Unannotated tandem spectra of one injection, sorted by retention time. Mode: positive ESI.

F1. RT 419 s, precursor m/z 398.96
57.68:191 96.96:179 107.00:216 119.00:179 130.95:237 135.98:300 136.36:171 136.89:208 138.43:212 138.99:216 179.96:329 180.96:191 183.94:225 200.02:175 214.94:162 224.85:266 228.06:191 228.89:250 250.76:225 252.95:179 282.65:162 340.10:275 340.92:258 348.62:212 371.98:179 378.64:179 396.87:171 399.02:999

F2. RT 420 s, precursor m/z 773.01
58.86:183 105.97:143 141.66:179 154.98:208 183.88:165 183.94:999 184.96:168 319.99:143 340.92:175 362.66:158 408.73:150 426.01:175 509.91:172 589.11:183 590.09:147 591.14:236 666.70:211 671.99:165 705.90:218 713.97:240 714.99:168 716.00:158 731.02:168 769.91:172 771.04:161 772.80:147 773.01:405 773.12:175

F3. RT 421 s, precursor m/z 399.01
66.39:199 85.14:249 124.03:189 138.43:288 140.39:268 140.42:259 165.95:278 179.96:209 185.91:189 194.96:204 195.98:249 242.75:214 268.97:283 270.96:229 278.93:189 288.68:229 300.07:194 301.99:219 307.09:263 310.68:259 324.96:234 340.93:224 341.92:199 344.62:194 354.97:249 360.93:214 398.97:204 399.02:999

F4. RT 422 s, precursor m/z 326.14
46.19:249 119.00:233 122.99:185 123.94:209 127.14:165 133.72:213 139.21:144 146.31:249 147.43:209 154.84:185 162.82:185 163.99:152 169.23:148 184.07:193 186.08:401 187.09:136 198.96:165 214.93:136 217.95:173 226.95:152 232.92:213 236.93:213 241.04:136 250.87:193 262.75:148 310.12:152 324.11:148 326.14:999

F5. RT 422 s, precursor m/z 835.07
49.38:144 55.68:126 86.78:118 89.91:132 90.42:109 103.90:106 111.28:118 117.34:146 135.65:123 170.63:190 180.50:112 183.94:999 185.94:210 186.24:129 256.59:152 364.88:109 365.87:112 387.96:144 410.97:161 454.46:144 477.97:135 529.76:126 529.98:149 630.08:115 639.78:138 652.16:118 708.30:123 835.08:215

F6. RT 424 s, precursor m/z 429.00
98.91:60 138.43:64 143.89:59 156.99:57 172.01:57 183.94:56 184.62:63 222.94:59 223.80:57 228.36:61 229.29:59 240.83:76 251.32:63 252.97:67 254.97:80 256.95:57 258.08:60 261.97:68 262.47:57 268.97:69 276.92:60 287.97:78 311.07:158 315.96:60 324.72:61 332.97:64 428.70:65 429.00:999

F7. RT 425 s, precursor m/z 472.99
138.43:187 148.63:165 172.28:198 174.00:187 183.98:147 219.96:144 221.90:162 224.90:158 234.89:140 249.93:176 265.08:151 282.47:172 292.68:327 297.92:169 314.98:147 340.92:140 346.12:147 359.03:158 360.94:140 361.89:172 383.73:187 393.03:230 396.69:190 397.52:158 414.99:151 469.98:147 470.96:216 473.00:999

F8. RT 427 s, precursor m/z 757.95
57.79:58 75.63:61 82.95:59 124.91:59 159.78:66 163.03:63 173.56:71 183.94:999 184.94:115 271.40:59 290.52:65 295.08:61 366.06:68 379.01:59 389.47:71 418.56:55 430.94:55 432.52:55 441.89:62 446.90:55 480.95:76 577.12:95 577.18:57 617.05:78 664.39:58 695.61:57 714.94:86 757.96:124

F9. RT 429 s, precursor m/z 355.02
97.00:259 127.97:333 136.01:229 137.76:163 144.99:274 155.00:281 161.47:274 166.97:340 170.87:318 181.98:244 182.97:326 196.85:274 241.98:340 242.91:318 259.70:118 266.85:392 282.89:81 284.89:274 284.98:326 292.89:163 298.93:333 310.12:311 310.97:118 313.66:200 335.46:96 340.11:296 355.02:999 355.06:237

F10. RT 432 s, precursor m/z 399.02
102.86:163 113.42:149 120.95:201 129.43:215 148.99:160 164.08:160 166.02:146 169.95:153 180.82:139 223.98:173 228.73:170 231.62:180 236.80:146 254.94:156 282.98:170 289.91:139 330.97:163 338.10:180 338.91:146 340.93:284 342.94:180 355.77:146 358.92:153 363.02:160 364.00:215 366.14:219 398.94:184 399.01:999

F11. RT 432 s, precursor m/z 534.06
122.95:240 190.56:207 205.06:195 220.02:161 248.80:203 252.89:210 256.07:665 257.08:195 280.94:173 304.91:184 320.98:195 362.07:195 366.63:161 379.99:161 397.04:165 410.84:176 417.90:165 418.95:173 421.87:176 472.95:466 496.93:165 530.99:500 531.89:199 532.01:278 533.90:259 534.05:999 534.12:165 534.32:169

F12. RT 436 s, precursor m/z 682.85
62.49:462 141.92:520 147.01:479 183.94:823 184.94:395 188.02:378 190.92:378 199.00:411 225.00:470 308.95:403 311.03:437 318.90:403 321.97:378 341.92:378 375.97:437 392.94:504 398.90:378 400.97:378 404.99:420 412.80:453 484.98:386 570.93:420 664.85:831 666.85:504 678.92:999 679.92:655 682.83:756 682.86:445

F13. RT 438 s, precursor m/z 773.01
57.12:116 86.04:121 115.88:107 156.86:114 160.42:110 163.89:107 176.90:100 179.85:114 183.94:999 184.94:306 196.06:103 207.85:189 228.94:98 243.76:96 283.00:107 299.07:107 337.97:96 355.02:105 418.95:141 420.94:112 477.99:164 520.78:107 568.94:112 625.24:107 659.57:116 713.98:221 715.98:100 773.01:271

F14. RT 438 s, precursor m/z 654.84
103.85:515 122.95:463 127.96:473 135.96:421 148.95:536 183.94:641 266.93:452 294.98:579 302.90:526 322.94:494 337.05:421 340.92:463 349.01:463 370.57:494 375.97:683 382.97:442 390.96:421 414.87:515 436.25:431 442.95:431 461.61:442 549.90:505 553.01:515 597.88:473 609.70:431 636.84:999 636.88:452 651.86:452

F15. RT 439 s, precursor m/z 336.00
107.00:150 122.02:105 122.99:296 124.72:116 136.01:177 136.99:126 138.43:136 141.96:200 148.92:116 150.17:119 151.99:184 172.37:180 172.75:177 180.58:214 194.95:146 194.98:119 211.04:204 223.96:999 224.96:374 236.93:109 258.71:119 276.97:153 294.98:129 303.08:102 308.94:122 328.70:126 335.69:143 336.01:394

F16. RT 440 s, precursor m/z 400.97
86.00:191 104.49:247 104.99:205 114.16:224 123.03:196 124.91:205 126.92:252 146.87:215 152.94:224 153.94:271 157.43:224 162.96:201 171.94:243 180.83:462 196.99:313 219.01:224 271.91:229 284.91:201 301.07:215 301.97:224 310.20:233 316.96:205 340.11:201 340.60:233 340.92:999 341.93:523 399.02:546 399.14:313

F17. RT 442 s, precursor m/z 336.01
81.84:50 98.76:48 107.01:50 110.02:52 112.97:52 121.03:52 122.01:54 122.95:49 139.97:50 149.42:53 149.98:56 150.41:64 152.00:233 165.97:54 177.77:50 178.00:51 182.97:54 192.48:72 194.95:112 199.07:55 223.96:999 224.00:49 224.97:295 253.87:53 268.80:48 294.70:48 312.97:68 336.00:186

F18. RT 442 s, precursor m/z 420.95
126.94:403 130.54:440 131.48:477 133.71:449 152.95:999 157.42:504 160.92:394 165.95:486 170.66:532 179.01:477 183.94:715 209.98:440 215.95:458 226.46:504 252.96:568 254.47:541 269.49:440 270.05:394 281.97:550 308.91:440 313.50:541 354.98:458 358.98:394 368.93:403 379.00:422 386.46:422 389.13:403 400.43:486

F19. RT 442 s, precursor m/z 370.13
58.73:151 75.54:137 88.14:180 133.00:151 138.98:137 144.07:191 152.94:188 153.01:159 156.06:335 175.02:144 187.01:202 210.82:144 238.94:162 250.83:173 256.11:274 276.95:166 286.91:198 289.31:166 314.84:159 325.09:133 325.96:133 330.97:285 334.96:144 352.14:141 353.15:133 368.15:999 370.08:151 370.14:758

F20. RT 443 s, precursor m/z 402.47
104.03:610 124.91:263 155.00:263 183.94:394 194.11:242 224.91:247 232.75:268 244.70:252 260.48:289 266.21:231 274.73:247 294.95:289 311.01:263 338.98:273 340.93:999 342.95:463 343.94:368 343.96:294 352.22:247 359.87:268 380.00:294 390.92:279 391.47:331 399.02:273 400.01:305 400.10:237 400.83:242 402.10:242

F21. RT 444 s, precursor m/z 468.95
139.96:381 164.57:423 165.97:457 174.00:347 174.91:339 180.80:372 183.93:381 190.96:398 191.04:347 232.87:372 238.95:423 239.93:406 240.87:364 253.96:466 262.73:339 264.94:474 274.87:381 285.85:398 303.95:466 305.88:440 312.05:457 317.16:457 341.05:398 343.97:356 386.80:390 387.96:372 466.92:525 468.95:999

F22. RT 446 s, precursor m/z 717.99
123.20:28 137.38:27 175.88:26 175.93:37 183.94:137 183.97:24 184.94:58 193.98:31 242.92:33 275.91:44 276.97:22 297.18:25 328.07:22 350.89:26 352.79:22 353.01:47 361.02:23 367.89:30 378.16:24 387.96:999 388.96:272 389.38:26 389.97:77 403.47:25 422.98:28 465.93:27 535.12:42 622.71:32

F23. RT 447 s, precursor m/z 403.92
88.90:250 90.99:244 112.88:244 126.94:294 139.01:266 162.83:244 169.96:289 171.99:289 173.01:239 178.94:233 183.94:733 200.93:283 204.83:283 220.45:272 222.90:261 223.90:439 232.91:244 235.90:244 240.46:250 250.91:311 263.92:233 270.92:255 302.99:239 340.93:999 341.93:882 358.92:533 363.92:250 393.83:255

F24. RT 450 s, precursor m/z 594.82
45.48:60 59.69:62 104.91:60 125.00:69 129.00:63 138.97:82 147.00:78 183.13:69 220.96:63 240.94:82 246.88:72 282.91:63 311.06:89 322.92:67 323.18:68 361.96:64 379.77:76 406.99:69 416.49:62 430.50:62 533.95:64 534.84:99 535.83:82 567.20:62 592.79:135 594.82:999 594.89:77 594.94:77

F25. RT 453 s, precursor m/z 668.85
156.55:385 183.57:495 183.94:999 183.96:458 209.94:385 266.86:385 304.04:449 320.95:422 324.96:394 331.01:458 334.96:917 335.97:385 353.02:440 353.93:403 370.09:467 387.46:458 387.97:440 417.99:431 423.00:376 427.92:403 435.43:394 482.08:385 506.54:614 606.92:403 649.96:376 650.85:816 665.92:532 666.91:394

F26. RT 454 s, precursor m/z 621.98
133.01:409 147.01:340 149.03:576 154.90:395 165.00:430 167.02:305 176.90:340 256.99:541 259.00:999 259.03:354 273.97:361 284.73:340 316.97:382 337.90:347 342.94:305 343.95:375 395.98:382 399.95:312 420.95:361 432.90:312 467.01:326 471.94:312 501.08:389 563.94:465 564.05:333 608.77:368 619.03:458 621.93:458

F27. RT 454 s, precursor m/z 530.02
119.00:417 122.92:417 124.91:391 132.97:365 146.87:426 153.56:426 161.49:460 188.10:443 208.86:408 215.42:426 221.86:434 225.52:408 228.07:878 229.07:660 234.96:391 276.48:487 312.97:417 329.37:478 340.94:408 343.59:365 364.00:391 386.62:382 392.82:487 414.76:434 452.96:365 527.96:365 530.02:999 530.07:547

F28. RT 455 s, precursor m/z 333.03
60.78:89 95.01:96 98.74:71 101.89:100 102.71:98 109.02:98 111.00:91 119.67:91 121.02:100 122.92:84 124.90:107 130.99:107 136.84:86 149.98:98 151.99:98 154.97:71 177.96:112 181.98:118 194.94:250 200.85:98 202.88:93 202.92:84 223.89:75 223.97:999 258.71:82 266.96:82 276.70:107 330.99:91

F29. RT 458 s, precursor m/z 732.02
110.29:73 121.01:93 141.97:59 167.95:62 170.99:77 183.94:999 184.17:66 184.94:59 201.02:97 225.00:66 266.09:97 276.97:200 293.07:82 337.98:92 350.67:60 350.96:131 359.00:613 359.99:195 368.96:122 368.99:70 369.96:75 378.00:120 379.01:70 402.96:65 420.95:133 595.07:115 689.92:59 695.94:64

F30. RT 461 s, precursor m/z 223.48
95.01:303 96.93:492 101.88:333 110.89:250 112.91:620 113.88:288 116.85:356 120.89:295 130.91:999 131.91:303 133.00:114 141.05:379 148.90:976 160.94:333 162.84:235 166.95:227 174.44:439 182.50:227 182.86:280 189.90:371 198.93:280

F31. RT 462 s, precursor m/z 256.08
71.02:431 72.50:559 78.47:247 98.37:183 102.01:367 105.22:458 120.67:257 126.95:467 132.94:339 136.89:183 152.83:367 152.98:339 155.95:458 159.85:431 176.81:257 194.92:532 198.77:999 216.71:211 216.85:220 230.76:247 234.76:541 234.99:385 236.76:229 250.62:376 251.94:293 252.77:174 256.08:412

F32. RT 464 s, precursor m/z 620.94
89.99:308 147.01:250 165.01:521 174.98:239 184.00:239 205.91:276 216.96:244 220.78:260 256.99:999 274.90:356 288.71:393 292.96:266 305.91:266 341.93:282 362.92:250 363.20:298 365.00:276 377.07:250 386.95:271 416.54:292 428.95:308 495.17:282 558.99:260 559.93:260 560.93:361 618.88:313 618.92:298 620.93:659

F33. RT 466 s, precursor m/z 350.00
63.94:579 111.95:753 120.94:652 124.93:622 156.98:622 176.13:869 212.89:622 218.97:811 219.02:594 220.02:825 229.99:695 230.97:739 232.94:637 236.97:622 250.94:608 260.84:652 262.90:753 266.93:652 275.99:608 276.93:594 309.83:825 312.97:840 316.90:608 330.97:709 331.98:956 334.91:999 335.05:594 347.04:666

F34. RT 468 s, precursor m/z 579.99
104.99:315 135.01:287 135.98:280 141.41:308 143.97:363 147.01:356 173.01:376 180.99:280 181.57:308 200.98:349 210.94:540 210.96:438 228.99:322 233.06:329 256.08:322 264.41:363 289.61:349 382.93:322 384.54:287 405.86:329 431.52:356 436.99:370 468.96:294 505.85:294 521.12:315 522.28:363 579.99:999 580.05:301

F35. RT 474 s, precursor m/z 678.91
83.33:203 111.85:233 169.08:188 183.94:882 185.00:214 190.92:188 201.89:195 203.93:180 242.98:180 268.92:199 285.04:195 285.94:244 317.98:188 350.94:184 364.87:289 376.95:244 490.05:207 502.48:207 525.47:267 551.39:180 580.81:308 635.90:195 636.83:462 637.83:184 652.38:229 674.97:180 675.89:229 678.91:999

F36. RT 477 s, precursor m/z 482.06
110.97:313 116.65:360 132.98:340 135.02:333 150.79:387 183.99:326 196.94:367 200.05:326 200.09:320 207.98:306 212.91:360 218.02:320 220.77:428 261.46:401 268.98:693 270.48:313 284.05:313 315.87:455 321.10:320 323.92:306 332.44:387 353.01:578 356.98:306 372.88:415 386.91:353 422.91:306 479.92:476 482.07:999

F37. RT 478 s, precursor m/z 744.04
62.55:44 63.28:44 120.97:43 127.06:48 136.97:39 179.79:39 182.01:41 183.94:999 184.94:106 185.94:44 202.99:39 207.84:56 259.04:45 273.02:41 350.96:62 378.99:41 382.97:45 412.52:41 420.94:39 429.98:80 513.84:45 561.11:44 563.12:44 677.91:40 694.91:42 702.94:129 742.02:47 744.03:51

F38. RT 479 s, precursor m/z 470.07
121.01:396 142.98:500 144.00:389 148.91:317 148.98:333 163.77:404 165.05:373 167.11:357 177.04:420 190.96:357 196.81:404 212.02:389 221.56:380 250.94:333 262.02:404 266.96:587 270.97:396 283.05:999 284.05:516 309.08:349 309.90:309 355.39:436 379.15:333 392.38:341 413.79:317 429.99:325 464.00:333 470.07:991

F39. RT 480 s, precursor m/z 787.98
134.91:43 146.87:85 154.93:53 168.95:44 183.94:999 184.94:115 203.93:41 207.84:83 270.24:48 334.98:58 364.85:44 385.98:42 407.51:45 420.94:92 421.42:44 458.93:49 558.99:43 583.10:56 589.35:44 605.03:42 605.08:45 648.72:50 726.95:42 727.97:51 728.95:229 729.94:95 784.04:58 788.00:102

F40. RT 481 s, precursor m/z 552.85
130.06:165 165.94:219 174.48:192 176.98:173 183.01:165 190.05:196 235.96:173 248.90:200 248.93:181 273.99:246 306.98:177 314.98:173 321.93:177 325.03:177 350.87:181 377.90:188 411.99:173 418.88:173 422.05:184 453.82:173 507.88:192 509.95:215 548.93:173 550.05:342 550.86:207 550.95:296 552.85:999 552.97:173

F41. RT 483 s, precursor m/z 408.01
95.02:655 106.97:462 134.02:687 135.97:505 136.83:494 138.89:516 139.02:494 147.43:569 152.46:505 159.42:634 162.82:537 163.87:516 166.00:473 177.03:548 183.94:999 208.98:623 210.99:473 221.94:462 249.34:537 251.94:505 256.44:655 294.46:526 299.06:666 325.77:666 332.90:559 340.93:505 351.13:526 361.94:473

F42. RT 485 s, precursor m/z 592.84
111.98:168 124.89:158 133.00:212 159.00:155 161.01:171 206.67:187 246.96:155 248.93:177 268.99:152 271.02:171 279.95:149 281.93:174 288.92:164 306.02:183 344.49:158 384.97:152 387.89:152 393.94:149 401.49:149 443.29:177 468.22:171 477.88:256 483.87:149 589.92:569 590.81:212 590.93:607 592.83:999 592.95:300

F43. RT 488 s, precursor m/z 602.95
135.02:281 136.02:239 176.98:295 178.95:290 185.00:340 195.26:230 198.00:221 199.00:249 222.01:226 236.99:235 256.94:216 273.95:359 291.94:308 300.08:387 318.43:212 344.23:244 362.95:212 402.48:239 408.97:226 414.97:221 462.66:226 491.90:239 521.01:562 541.93:327 542.98:350 568.97:258 602.94:999 603.02:253

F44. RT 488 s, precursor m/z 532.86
183.94:337 199.82:301 208.94:289 221.86:277 251.96:578 253.46:283 268.47:319 270.46:337 305.01:361 306.94:301 313.87:265 340.93:559 359.00:265 401.98:277 402.49:608 403.51:289 420.04:289 450.89:313 464.01:475 468.93:277 474.94:283 489.90:307 493.98:271 512.85:475 514.86:999 530.09:295 531.04:433 532.86:951

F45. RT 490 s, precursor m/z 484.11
106.98:109 110.00:113 112.06:105 138.71:101 156.69:123 160.98:101 164.99:99 184.94:97 192.84:95 196.45:121 228.06:999 229.07:196 229.09:101 235.96:101 246.06:233 246.09:115 255.04:340 256.08:164 270.08:172 283.05:655 284.05:200 304.69:95 310.84:115 339.97:101 406.51:111 444.50:99 463.46:107 484.11:374

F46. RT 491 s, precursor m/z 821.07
49.67:41 50.34:46 92.29:40 111.14:40 123.23:49 158.86:36 167.94:57 183.94:999 184.94:121 185.95:71 186.94:38 203.94:74 209.94:39 381.01:43 406.85:36 429.85:42 430.97:42 454.96:38 496.97:41 503.98:41 506.09:36 540.88:41 543.93:57 668.56:41 788.93:38 817.96:40 818.01:74 821.07:49

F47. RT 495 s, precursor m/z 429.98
88.92:243 109.02:218 124.90:193 130.90:210 138.93:173 141.58:275 146.91:243 159.00:243 160.59:226 175.02:177 182.98:218 214.33:189 216.96:226 218.82:222 228.46:185 231.77:210 257.86:185 263.98:177 294.98:177 311.93:206 317.93:904 318.93:214 338.97:337 340.92:181 341.93:177 402.94:181 429.79:214 429.97:999

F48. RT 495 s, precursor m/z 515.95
65.89:84 155.95:83 174.00:107 182.93:88 192.97:105 201.98:141 202.97:119 226.77:95 229.95:196 231.95:91 238.78:110 247.94:413 248.95:117 265.94:366 266.94:136 267.84:100 340.92:86 343.93:284 344.94:91 403.50:89 403.91:277 423.50:88 448.01:84 449.97:86 455.97:505 456.98:124 511.88:83 515.95:999

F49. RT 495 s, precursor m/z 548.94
183.94:132 224.91:148 244.97:166 290.88:145 307.93:150 312.97:163 330.97:166 342.95:194 359.98:155 376.91:210 377.95:205 381.01:145 401.99:305 408.53:135 409.49:163 418.90:189 424.83:205 436.89:323 437.90:217 475.88:189 478.93:160 488.95:458 489.96:399 545.98:305 546.99:140 548.84:254 548.93:999 548.99:205

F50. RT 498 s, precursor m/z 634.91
80.95:202 107.01:154 160.97:205 206.94:164 236.04:157 251.91:270 268.90:157 293.08:168 304.35:192 321.44:175 324.92:175 325.06:161 338.97:192 341.06:164 382.97:168 388.96:164 454.82:157 462.89:233 493.30:168 523.89:157 526.83:157 543.91:168 554.63:198 574.93:219 631.95:346 632.85:185 632.94:246 634.91:999

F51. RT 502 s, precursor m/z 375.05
115.99:473 116.99:376 136.96:494 137.00:580 148.92:333 156.98:999 157.98:365 160.96:505 162.55:516 164.89:462 165.96:430 170.92:644 180.95:387 211.89:354 222.74:473 228.91:387 230.89:354 232.87:354 233.02:548 239.01:569 275.98:494 290.03:387 312.10:473 327.00:376 339.44:333 340.98:398 373.03:419 375.05:301

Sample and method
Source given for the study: Bryozoans and Tunicates
Mass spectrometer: maXis
Preparation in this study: Extracted with ethyl acetate and methanol; UPLC-MS/MS on a Bruker maXis qTOF.
Study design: Benthic interaction samples (mostly bryozoans and tunicates) were collected from ARMS plates in Moorea.
Sample: setting: ARMS plates, Moorea, Pacific Ocean; method: UPLC-MS/MS qTOF maXis; extract: ethyl acetate and methanol
Title: Moorea Interactions 2014 UPLC-MS/MS qTOF Maxis
Repository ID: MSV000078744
